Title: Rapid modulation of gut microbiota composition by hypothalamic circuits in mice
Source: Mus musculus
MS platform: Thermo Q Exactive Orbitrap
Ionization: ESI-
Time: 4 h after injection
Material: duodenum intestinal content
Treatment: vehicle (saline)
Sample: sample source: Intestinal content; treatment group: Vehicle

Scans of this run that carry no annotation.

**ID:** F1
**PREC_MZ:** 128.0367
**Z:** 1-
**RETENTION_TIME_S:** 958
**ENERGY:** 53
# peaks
(58.784 72), (61.988 999), (88.041 161)
(91.993 95), (96.220 96)

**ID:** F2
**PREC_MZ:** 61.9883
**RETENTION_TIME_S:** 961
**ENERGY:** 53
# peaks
(61.988 999)

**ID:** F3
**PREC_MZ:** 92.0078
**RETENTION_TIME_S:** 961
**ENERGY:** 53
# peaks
(53.840 999), (61.370 954), (69.973 853)

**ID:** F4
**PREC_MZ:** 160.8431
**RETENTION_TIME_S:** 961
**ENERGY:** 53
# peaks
(55.484 227), (66.502 258), (67.303 248)
(68.389 230), (100.838 258), (105.466 278)
(160.844 999)

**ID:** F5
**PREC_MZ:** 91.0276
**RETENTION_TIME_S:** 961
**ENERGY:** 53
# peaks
(50.633 787), (65.608 999)

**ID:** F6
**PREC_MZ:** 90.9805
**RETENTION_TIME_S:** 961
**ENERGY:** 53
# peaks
(53.608 999), (53.804 917), (70.306 927)
(83.237 986), (88.632 988)

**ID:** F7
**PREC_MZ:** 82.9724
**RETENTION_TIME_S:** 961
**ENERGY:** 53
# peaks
(55.515 947), (55.752 999)

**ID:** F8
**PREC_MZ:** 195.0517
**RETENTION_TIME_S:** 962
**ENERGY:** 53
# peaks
(75.009 921), (91.990 999), (134.012 603)
(162.127 766)

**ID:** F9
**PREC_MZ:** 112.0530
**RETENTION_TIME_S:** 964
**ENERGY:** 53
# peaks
(69.915 28), (73.913 27), (78.980 26)
(91.992 31), (112.053 999)

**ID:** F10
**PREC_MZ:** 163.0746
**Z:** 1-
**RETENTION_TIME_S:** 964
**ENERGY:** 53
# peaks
(61.988 158), (72.034 429), (75.013 130)
(86.046 202), (87.054 122), (91.990 176)
(100.058 999), (118.082 201), (145.051 310)
(163.075 858)

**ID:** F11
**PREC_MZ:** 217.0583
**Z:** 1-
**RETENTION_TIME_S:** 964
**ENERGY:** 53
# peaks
(61.988 999)

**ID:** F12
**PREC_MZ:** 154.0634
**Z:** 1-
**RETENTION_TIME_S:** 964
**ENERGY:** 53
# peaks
(93.047 386), (94.050 999), (111.111 381)
(138.041 556)

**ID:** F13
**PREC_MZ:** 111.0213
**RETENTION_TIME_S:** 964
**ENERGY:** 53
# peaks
(78.960 825), (91.992 752), (106.929 305)
(111.022 999)

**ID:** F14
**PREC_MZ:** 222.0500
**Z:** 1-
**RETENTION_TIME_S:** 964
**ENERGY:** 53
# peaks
(80.038 319), (81.047 306), (84.116 200)
(93.047 711), (154.063 999)

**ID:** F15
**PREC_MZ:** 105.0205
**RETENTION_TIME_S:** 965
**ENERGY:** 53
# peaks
(54.973 101), (59.014 999), (62.005 102)
(91.990 235), (105.021 157)

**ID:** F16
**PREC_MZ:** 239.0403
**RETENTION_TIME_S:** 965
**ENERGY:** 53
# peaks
(56.008 181), (61.988 999), (64.004 177)
(91.989 189), (91.994 221), (93.047 322)
(148.093 198), (154.063 317), (195.097 249)

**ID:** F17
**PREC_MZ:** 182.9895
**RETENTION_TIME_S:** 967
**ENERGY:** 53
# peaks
(68.996 999), (112.987 251)

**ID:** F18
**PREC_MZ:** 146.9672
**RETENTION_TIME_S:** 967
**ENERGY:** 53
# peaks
(51.176 22), (58.426 24), (61.988 999)
(72.000 26), (83.251 33), (88.195 28)
(91.989 41), (97.339 26), (137.604 27)

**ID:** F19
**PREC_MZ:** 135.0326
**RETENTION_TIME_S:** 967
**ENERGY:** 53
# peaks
(62.090 62), (65.015 408), (66.010 110)
(89.025 194), (91.990 154), (92.026 999)
(121.984 67), (135.033 679)

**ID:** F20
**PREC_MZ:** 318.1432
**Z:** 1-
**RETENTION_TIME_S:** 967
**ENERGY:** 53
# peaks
(91.991 407), (93.047 999), (100.058 612)
(154.064 512), (155.176 346), (158.865 391)
(161.168 342), (163.075 393), (256.167 344)
(271.035 350)

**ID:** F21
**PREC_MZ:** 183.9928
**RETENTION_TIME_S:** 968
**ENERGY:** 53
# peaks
(68.996 999), (70.000 478), (71.968 163)
(91.990 221), (113.991 211)

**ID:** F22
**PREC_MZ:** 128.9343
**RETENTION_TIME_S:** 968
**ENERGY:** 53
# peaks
(75.170 378), (84.944 999), (91.991 506)
(103.669 383), (105.150 360), (109.485 436)

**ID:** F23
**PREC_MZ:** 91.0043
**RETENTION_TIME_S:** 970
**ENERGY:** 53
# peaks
(56.353 983), (59.160 840), (66.194 875)
(67.900 999)

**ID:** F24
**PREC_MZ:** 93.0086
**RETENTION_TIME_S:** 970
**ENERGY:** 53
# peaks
(63.459 999), (68.615 928), (80.103 938)

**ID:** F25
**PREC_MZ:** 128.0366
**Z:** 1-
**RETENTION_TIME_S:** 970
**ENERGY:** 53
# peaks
(62.005 71), (67.959 63), (91.992 93)
(128.037 999)

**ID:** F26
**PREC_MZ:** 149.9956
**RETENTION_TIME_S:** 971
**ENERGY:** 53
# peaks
(73.032 379), (90.079 394), (91.991 999)
(112.108 364), (116.947 395), (149.995 484)

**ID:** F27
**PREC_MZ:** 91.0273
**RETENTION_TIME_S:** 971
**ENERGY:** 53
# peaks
(66.867 999)

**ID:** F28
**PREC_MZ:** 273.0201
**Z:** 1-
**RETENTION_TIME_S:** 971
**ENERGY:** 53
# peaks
(58.898 183), (68.996 999), (89.025 353)
(91.992 281), (118.066 222), (152.912 204)
(184.958 212)

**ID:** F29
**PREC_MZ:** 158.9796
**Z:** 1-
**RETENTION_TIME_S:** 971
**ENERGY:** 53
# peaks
(58.229 342), (62.807 326), (84.728 410)
(102.990 999), (121.672 391)

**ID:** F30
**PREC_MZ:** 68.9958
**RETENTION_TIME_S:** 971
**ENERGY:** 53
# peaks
(57.386 880), (63.470 849), (65.341 999)
(65.452 856)
